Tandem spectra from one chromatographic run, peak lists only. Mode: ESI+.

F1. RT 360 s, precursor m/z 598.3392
> 50 %	162.059; 190.055; 208.064; 355.266
20–50 %	146.065
5–20 %	163.062; 191.057; 209.067; 337.255; 356.268

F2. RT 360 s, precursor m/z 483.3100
> 50 %	483.309
20–50 %	335.194; 353.202
5–20 %	149.101; 317.183; 333.239; 336.194; 460.212; 478.218; 481.295

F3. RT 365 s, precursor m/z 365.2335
> 50 %	350.312; 365.230
20–50 %	363.216
5–20 %	72.087; 81.081; 121.106; 135.124; 145.105; 215.998; 363.161

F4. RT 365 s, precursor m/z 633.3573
> 50 %	633.357
20–50 %	374.225; 563.377
5–20 %	144.107; 261.143; 357.283; 375.230; 402.220; 515.304; 536.241

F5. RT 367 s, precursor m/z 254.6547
> 50 %	93.075; 95.091; 105.075; 107.091; 170.083; 225.136
20–50 %	91.060; 130.051; 193.042; 217.079

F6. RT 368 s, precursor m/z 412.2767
> 50 %	357.283
20–50 %	358.285
5–20 %	121.106; 135.122; 147.122; 149.137; 161.137; 215.183; 275.204; 395.230

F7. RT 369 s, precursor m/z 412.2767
> 50 %	357.282
20–50 %	358.286
5–20 %	109.106; 135.122; 147.122; 149.137; 161.138; 215.183; 247.174; 395.228

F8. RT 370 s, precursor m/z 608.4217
> 50 %	357.282
20–50 %	358.286; 449.259
5–20 %	431.249; 447.245; 450.263; 467.270
≤ 5 %	247.174; 432.252; 468.274

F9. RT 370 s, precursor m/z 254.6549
> 50 %	81.076; 93.075; 95.091; 105.075; 107.091; 119.092; 130.052; 170.081; 217.080; 225.138

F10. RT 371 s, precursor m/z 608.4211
> 50 %	357.282
20–50 %	358.285; 431.249; 449.259; 467.269
5–20 %	413.239; 432.252; 447.244; 450.262; 468.272

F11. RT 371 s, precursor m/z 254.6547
> 50 %	95.091; 107.091; 130.052; 170.082; 225.137
20–50 %	105.075; 109.106; 119.091; 178.097; 217.079

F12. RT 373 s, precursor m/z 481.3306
> 50 %	481.331
5–20 %	397.273; 437.265
≤ 5 %	149.101; 306.284; 341.211; 398.273; 432.255; 449.258; 450.263

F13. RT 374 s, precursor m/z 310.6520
> 50 %	266.037
20–50 %	220.033; 238.043; 240.058; 248.027
5–20 %	202.022; 204.037; 222.049; 230.018; 284.046

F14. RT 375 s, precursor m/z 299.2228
> 50 %	299.223
5–20 %	81.076; 93.076; 95.090; 107.092; 121.107; 133.106; 159.124; 225.137; 257.169

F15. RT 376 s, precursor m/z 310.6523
> 50 %	266.037
20–50 %	220.032; 238.043; 240.059; 248.027
5–20 %	123.049; 202.021; 204.038; 222.048; 230.016

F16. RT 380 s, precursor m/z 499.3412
> 50 %	497.311; 499.341
20–50 %	497.807
5–20 %	333.246; 461.293; 461.797
≤ 5 %	133.091; 462.297; 496.308; 497.210

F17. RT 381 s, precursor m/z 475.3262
> 50 %	475.325
5–20 %	431.250; 449.260; 467.269
≤ 5 %	149.100; 413.236; 432.249; 439.275; 439.784; 473.323

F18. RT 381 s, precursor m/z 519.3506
> 50 %	184.078; 519.351
5–20 %	431.249; 449.259; 467.271; 517.384
≤ 5 %	125.005; 185.081; 450.264; 483.304

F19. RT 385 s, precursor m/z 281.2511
> 50 %	184.077
20–50 %	104.114; 136.937; 154.946; 162.951; 172.957; 190.966
5–20 %	131.007; 180.963; 228.985

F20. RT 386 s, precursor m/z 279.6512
> 50 %	184.078
20–50 %	104.112; 125.004; 131.007; 136.936; 180.960; 198.973; 216.984
5–20 %	154.948; 190.967

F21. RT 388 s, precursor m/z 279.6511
> 50 %	184.077
20–50 %	104.113; 112.997; 125.005; 131.006; 136.936; 149.015; 162.950; 216.982; 225.136

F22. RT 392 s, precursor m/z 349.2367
> 50 %	349.238
5–20 %	98.980; 121.034; 168.069; 197.054; 329.206; 347.220

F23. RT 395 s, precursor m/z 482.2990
> 50 %	482.299
20–50 %	446.289
5–20 %	149.101; 165.096; 184.079; 230.121; 308.298; 479.282
≤ 5 %	131.075; 480.283

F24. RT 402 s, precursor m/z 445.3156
> 50 %	445.315
5–20 %	149.101; 189.131
≤ 5 %	85.033; 107.090; 135.122; 147.123; 175.116; 203.147; 425.343

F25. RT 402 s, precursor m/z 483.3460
> 50 %	483.345
5–20 %	133.091; 481.330
≤ 5 %	89.065; 177.116; 308.298; 327.201; 339.292; 397.271; 446.291

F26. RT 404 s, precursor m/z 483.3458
> 50 %	483.346
5–20 %	481.293; 481.330
≤ 5 %	89.065; 133.092; 149.101; 177.117; 188.048; 339.295; 463.286

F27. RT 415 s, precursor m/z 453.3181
> 50 %	453.315
5–20 %	85.034; 107.091; 115.043; 137.065; 149.101; 313.274; 355.219; 450.361
≤ 5 %	317.248

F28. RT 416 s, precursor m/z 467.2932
> 50 %	467.295
20–50 %	292.303; 465.298
5–20 %	133.106; 149.099; 189.130; 293.305; 310.314; 337.209; 389.229

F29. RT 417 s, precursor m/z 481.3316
> 50 %	481.331
20–50 %	104.112; 184.077
5–20 %	86.101; 125.005; 181.031; 187.040; 240.103; 317.248
≤ 5 %	479.296

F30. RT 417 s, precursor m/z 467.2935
> 50 %	467.293
20–50 %	465.298
5–20 %	149.101; 189.131; 292.302; 293.306; 310.310; 438.292
≤ 5 %	155.014; 159.120

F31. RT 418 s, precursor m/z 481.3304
> 50 %	481.331
20–50 %	104.112; 184.078
5–20 %	86.103; 125.005; 181.030; 240.102; 317.248; 318.249
≤ 5 %	187.041

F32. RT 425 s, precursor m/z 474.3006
> 50 %	474.301
20–50 %	438.290; 438.791
5–20 %	165.095; 439.296
≤ 5 %	131.074; 147.121; 230.125; 259.142; 430.304

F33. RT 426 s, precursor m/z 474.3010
> 50 %	474.302
20–50 %	438.290
5–20 %	165.092; 438.793
≤ 5 %	131.075; 174.096; 194.113; 201.100; 259.141; 439.298

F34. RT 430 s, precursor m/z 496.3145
> 50 %	496.315
≤ 5 %	116.074; 123.123; 155.015; 184.077; 447.259; 460.295; 467.315; 467.825; 494.335

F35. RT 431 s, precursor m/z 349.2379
> 50 %	349.238
20–50 %	123.049
5–20 %	347.220
≤ 5 %	151.076

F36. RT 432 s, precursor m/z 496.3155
> 50 %	496.314
≤ 5 %	86.102; 124.045; 155.017; 184.078; 447.260; 451.277; 467.310; 467.812; 494.357

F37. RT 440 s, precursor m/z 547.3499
> 50 %	547.348
≤ 5 %	104.112; 117.097; 175.137; 184.077; 487.280; 511.335; 511.840; 518.346; 523.332

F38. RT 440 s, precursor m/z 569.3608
> 50 %	569.361
≤ 5 %	117.095; 165.094; 361.183; 419.224; 533.347; 533.849; 534.349; 535.315; 540.358

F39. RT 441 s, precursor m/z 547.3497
> 50 %	547.348
5–20 %	487.281
≤ 5 %	104.113; 117.095; 184.077; 433.243; 491.286; 511.338; 511.845; 518.348

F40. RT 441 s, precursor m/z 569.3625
> 50 %	569.362
≤ 5 %	117.095; 131.075; 165.097; 361.183; 419.227; 477.269; 533.358; 533.852; 540.359

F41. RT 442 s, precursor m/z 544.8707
> 50 %	487.283
20–50 %	103.045; 104.112; 117.096; 317.162; 433.245; 491.280; 511.336; 518.349; 523.332

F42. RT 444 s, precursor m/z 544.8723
> 50 %	104.111; 487.286; 488.286; 511.343; 511.838
20–50 %	146.986; 433.241; 505.323; 518.352; 519.341

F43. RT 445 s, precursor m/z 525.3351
> 50 %	184.078; 525.335
5–20 %	104.112
≤ 5 %	86.103; 185.080; 341.306; 489.326; 496.331; 496.832; 506.368

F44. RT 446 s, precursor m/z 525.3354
> 50 %	184.078; 525.335
5–20 %	104.112; 496.332
≤ 5 %	86.102; 125.004; 185.080; 341.309; 389.214; 506.360

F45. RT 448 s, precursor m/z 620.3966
> 50 %	620.395
20–50 %	584.384
5–20 %	131.075; 584.887; 585.388
≤ 5 %	103.081; 117.095; 230.122; 540.002; 617.410

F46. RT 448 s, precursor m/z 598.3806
> 50 %	598.383
5–20 %	131.075; 562.373; 562.873
≤ 5 %	103.080; 117.100; 230.120; 327.181; 462.273; 563.379

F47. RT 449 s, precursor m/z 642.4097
> 50 %	642.409
5–20 %	131.076; 469.364; 606.397
≤ 5 %	103.081; 117.097; 165.096; 391.199; 606.896; 607.406

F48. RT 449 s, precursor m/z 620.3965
> 50 %	620.396
5–20 %	131.076; 584.383; 584.887
≤ 5 %	103.081; 117.096; 132.079; 585.386; 591.399; 618.407

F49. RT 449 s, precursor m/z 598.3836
> 50 %	598.382
5–20 %	562.373; 562.873
≤ 5 %	103.080; 117.096; 131.075; 175.139; 313.205; 563.377; 569.881

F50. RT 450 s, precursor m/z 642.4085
> 50 %	642.408
≤ 5 %	117.096; 131.077; 175.138; 233.177; 313.202; 333.246; 469.365; 606.392; 606.895

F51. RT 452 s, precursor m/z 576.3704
> 50 %	576.369
5–20 %	540.356
≤ 5 %	99.087; 103.043; 175.136; 540.861; 541.361; 547.368; 547.872; 573.355

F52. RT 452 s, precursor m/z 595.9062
> 50 %	117.096; 131.074; 175.137; 419.229; 562.372; 569.381
20–50 %	103.044; 361.182; 562.879; 569.881

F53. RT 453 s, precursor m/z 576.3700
> 50 %	576.369
≤ 5 %	87.050; 117.097; 131.073; 175.138; 375.204; 433.243; 540.362; 540.861; 547.370

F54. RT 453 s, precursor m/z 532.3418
> 50 %	532.343
20–50 %	496.331; 496.830
5–20 %	131.076; 497.335
≤ 5 %	103.082; 117.095; 174.095; 175.137; 201.098

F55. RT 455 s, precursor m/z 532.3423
> 50 %	532.343
20–50 %	496.333; 496.834
5–20 %	131.075; 497.332
≤ 5 %	117.096; 132.079; 175.138; 230.123; 497.841

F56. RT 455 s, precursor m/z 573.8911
> 50 %	103.044; 117.093; 375.202; 547.366; 549.324
20–50 %	175.137; 433.241; 540.360; 540.854; 547.872

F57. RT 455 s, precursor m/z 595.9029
> 50 %	103.041; 117.098; 131.074; 175.137; 361.184; 535.313; 562.876; 569.383; 569.883; 593.351

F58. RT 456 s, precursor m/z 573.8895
> 50 %	117.096; 131.075; 175.135; 375.198; 433.243; 491.286; 547.369; 547.865
20–50 %	313.200; 540.361

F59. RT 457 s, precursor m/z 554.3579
> 50 %	554.356
≤ 5 %	131.074; 233.176; 331.172; 389.219; 389.256; 518.348; 518.852; 525.349; 526.352

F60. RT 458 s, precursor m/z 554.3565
> 50 %	554.356
5–20 %	525.362
≤ 5 %	117.096; 175.137; 389.214; 447.266; 505.297; 506.298; 518.337; 525.857

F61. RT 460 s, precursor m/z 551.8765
> 50 %	525.352
20–50 %	117.096; 175.139; 331.175; 389.215; 447.255; 518.353; 525.852
5–20 %	131.075; 505.299

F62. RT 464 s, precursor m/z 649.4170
> 50 %	649.416
5–20 %	335.258
≤ 5 %	99.085; 103.044; 117.097; 175.136; 389.253; 447.293; 463.253; 620.412

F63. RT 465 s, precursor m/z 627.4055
> 50 %	627.403
≤ 5 %	117.096; 175.138; 233.180; 317.178; 335.190; 361.184; 419.226; 593.351; 598.403

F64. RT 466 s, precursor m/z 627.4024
> 50 %	627.403
≤ 5 %	103.044; 117.096; 175.136; 361.185; 419.224; 477.269; 591.390; 598.405; 598.900

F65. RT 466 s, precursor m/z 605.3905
> 50 %	605.389
≤ 5 %	103.044; 117.097; 165.095; 175.137; 371.242; 433.240; 491.286; 569.378; 576.388

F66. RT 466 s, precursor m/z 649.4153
> 50 %	649.415
5–20 %	335.258
≤ 5 %	103.045; 115.081; 117.097; 175.136; 233.178; 471.380; 613.904; 637.379

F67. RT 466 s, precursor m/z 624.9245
> 50 %	622.032
20–50 %	103.043; 117.096; 175.137; 361.186; 535.310; 593.351; 621.420
5–20 %	598.904; 623.025

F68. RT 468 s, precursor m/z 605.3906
> 50 %	605.391
≤ 5 %	103.042; 117.096; 165.096; 175.139; 375.200; 491.285; 549.323; 576.388; 576.891

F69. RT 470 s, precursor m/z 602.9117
> 50 %	103.046; 117.098; 175.138; 313.198; 433.246; 549.325; 576.386; 576.890
20–50 %	157.108; 165.096

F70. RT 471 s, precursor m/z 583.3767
> 50 %	583.377
≤ 5 %	117.061; 117.096; 131.076; 175.138; 447.257; 547.372; 554.376; 554.878; 555.379

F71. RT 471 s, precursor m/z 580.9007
> 50 %	554.374
20–50 %	117.097; 175.136; 313.203; 389.215; 447.259; 505.304; 547.372; 554.885; 563.350

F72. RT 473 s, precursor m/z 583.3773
> 50 %	583.377
≤ 5 %	117.060; 117.096; 313.203; 389.219; 447.257; 505.303; 554.376; 554.883; 555.381

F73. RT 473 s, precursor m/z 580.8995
> 50 %	117.095; 175.137; 554.377; 554.879
20–50 %	131.074; 233.180; 389.220; 447.265; 563.347; 577.888

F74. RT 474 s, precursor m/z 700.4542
> 50 %	700.451
5–20 %	117.096
≤ 5 %	89.067; 115.080; 131.075; 175.137; 184.078; 215.154; 391.190; 664.440

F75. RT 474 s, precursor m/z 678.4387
> 50 %	678.437
5–20 %	642.432
≤ 5 %	108.092; 117.097; 131.073; 175.136; 233.181; 642.925; 675.446; 676.419

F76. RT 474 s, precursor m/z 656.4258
> 50 %	656.425
5–20 %	131.075; 620.415
≤ 5 %	117.097; 175.136; 233.179; 331.223; 620.919; 621.419; 627.927

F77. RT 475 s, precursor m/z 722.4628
> 50 %	722.464
5–20 %	117.096
≤ 5 %	87.048; 115.080; 175.136; 233.176; 493.265; 551.306; 693.463; 720.399

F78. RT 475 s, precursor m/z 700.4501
> 50 %	700.451
≤ 5 %	117.096; 131.075; 175.138; 184.075; 186.130; 391.192; 507.284; 623.363; 681.399

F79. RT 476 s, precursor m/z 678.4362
> 50 %	678.438
5–20 %	117.096
≤ 5 %	99.086; 131.075; 157.109; 157.126; 175.137; 463.257; 649.433; 649.932

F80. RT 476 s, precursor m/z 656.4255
> 50 %	656.424
≤ 5 %	99.085; 117.096; 175.138; 186.129; 233.176; 419.228; 620.418; 620.912; 627.416

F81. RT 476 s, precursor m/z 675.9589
> 50 %	117.096; 175.137
20–50 %	99.086; 131.074; 186.130; 389.253; 579.338; 649.439; 672.448; 672.953

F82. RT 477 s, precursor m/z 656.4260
> 50 %	656.425
5–20 %	117.095
≤ 5 %	103.045; 175.138; 233.180; 361.188; 419.226; 477.269; 593.351; 627.419

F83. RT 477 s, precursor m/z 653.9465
> 50 %	103.044; 117.097; 175.138; 627.424
20–50 %	233.179; 361.187; 419.221; 535.315; 593.348; 651.394

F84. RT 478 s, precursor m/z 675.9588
> 50 %	87.050; 103.045; 115.081; 117.097; 175.137; 389.257; 405.207; 637.377; 649.434; 672.445

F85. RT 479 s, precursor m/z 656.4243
> 50 %	656.425
≤ 5 %	103.045; 117.096; 175.137; 361.187; 447.295; 477.273; 535.311; 627.422; 627.924

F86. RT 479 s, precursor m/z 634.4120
> 50 %	634.410
≤ 5 %	103.046; 117.096; 175.137; 375.201; 433.245; 447.295; 491.283; 605.408; 607.375

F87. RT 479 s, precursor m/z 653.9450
> 50 %	117.097; 175.137; 477.267; 650.432
20–50 %	233.177; 361.187; 419.229; 593.353; 651.399; 652.395

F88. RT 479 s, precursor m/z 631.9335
> 50 %	103.043; 117.095; 175.138; 233.180; 375.199; 433.242; 491.285; 605.408
20–50 %	389.249; 607.364

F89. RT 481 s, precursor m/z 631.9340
> 50 %	117.097; 175.137; 433.243; 605.407
20–50 %	115.083; 233.178; 375.201; 549.327; 607.361; 628.424

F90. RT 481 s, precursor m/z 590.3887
> 50 %	590.385
20–50 %	554.375; 554.872
5–20 %	131.076; 555.374
≤ 5 %	117.096; 175.135; 411.366; 532.679; 555.885

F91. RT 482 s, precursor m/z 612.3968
> 50 %	612.398
≤ 5 %	87.050; 117.060; 117.096; 131.075; 175.136; 505.302; 563.344; 583.395; 583.901

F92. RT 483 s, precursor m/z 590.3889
> 50 %	590.384
20–50 %	554.374; 554.880
5–20 %	131.074; 411.369; 555.373
≤ 5 %	175.137; 532.681; 533.018; 587.394

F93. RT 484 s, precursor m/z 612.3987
> 50 %	612.398
≤ 5 %	117.059; 117.096; 157.111; 175.139; 389.220; 389.250; 447.265; 583.395; 583.895

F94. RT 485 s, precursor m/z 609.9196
> 50 %	117.097; 175.136; 563.341; 583.396; 583.892
20–50 %	117.061; 157.127; 447.292; 505.300; 606.408

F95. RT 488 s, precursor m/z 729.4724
> 50 %	729.471
5–20 %	117.095; 175.138
≤ 5 %	103.044; 157.126; 186.128; 233.179; 389.257; 447.297; 565.322

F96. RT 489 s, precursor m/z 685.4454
> 50 %	685.445
≤ 5 %	103.044; 117.096; 175.138; 233.178; 389.254; 419.225; 535.312; 593.349; 651.393

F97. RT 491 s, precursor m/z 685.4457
> 50 %	685.446
≤ 5 %	103.044; 117.096; 175.138; 233.177; 313.203; 389.251; 447.296; 477.265; 651.396

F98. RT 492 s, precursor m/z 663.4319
> 50 %	663.432
≤ 5 %	99.085; 117.096; 175.138; 389.251; 433.245; 447.293; 491.280; 549.328; 661.452

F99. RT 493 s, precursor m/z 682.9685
> 50 %	117.097; 679.457
20–50 %	103.044; 157.109; 175.136; 233.177; 361.184; 389.254; 419.226; 679.967

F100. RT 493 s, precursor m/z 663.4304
> 50 %	663.432
≤ 5 %	117.096; 175.136; 375.200; 389.253; 433.239; 447.295; 634.429; 634.930; 661.466

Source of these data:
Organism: Mus musculus
Instrument: impact
Time: day 64 post-infection
Material: feces
Treatment: Trypanosoma cruzi infection (CL+Luc)
Extract: 50% methanol
Latitude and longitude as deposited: 32.84 N, 117.26 W
Infection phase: post
Method: LC-MS C18 positive ESI, maXis Impact
Health: Chagas disease (infected)
MassIVE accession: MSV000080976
